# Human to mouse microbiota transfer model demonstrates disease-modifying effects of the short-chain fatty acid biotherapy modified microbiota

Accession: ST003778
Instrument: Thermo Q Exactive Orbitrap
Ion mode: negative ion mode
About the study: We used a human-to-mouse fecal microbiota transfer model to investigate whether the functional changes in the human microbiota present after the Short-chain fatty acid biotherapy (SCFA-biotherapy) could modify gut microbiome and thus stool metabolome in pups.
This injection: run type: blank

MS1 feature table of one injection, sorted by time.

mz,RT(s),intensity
840.536,967,3.6e4
534.748,967,3.4e4
212.075,967,3.3e4
160.975,968,6.9e4
702.626,968,6.2e4
287.080,968,6.0e4
682.637,968,5.0e4
444.773,968,4.5e4
720.600,968,4.1e4
708.636,968,3.7e4
111.020,968,3.3e4
608.685,968,3.3e4
651.676,968,3.3e4
490.306,969,1.1e5
400.790,969,7.2e4
124.002,969,5.0e4
856.514,969,3.9e4
135.045,969,3.3e4
110.025,969,3.2e4
466.762,970,3.8e4
644.689,970,3.6e4
473.780,970,3.4e4
116.943,971,1.0e5
498.739,971,8.7e4
489.753,971,8.3e4
245.127,971,3.5e4
202.083,971,3.5e4
141.019,971,3.3e4
554.675,972,4.0e4
87.045,972,4.0e4
91.022,972,3.9e4
642.691,973,8.1e4
482.735,973,7.1e4
98.949,973,6.7e4
604.738,973,6.2e4
521.754,973,5.2e4
297.244,973,4.8e4
139.994,973,4.1e4
627.665,973,3.7e4
527.206,973,1.1e5
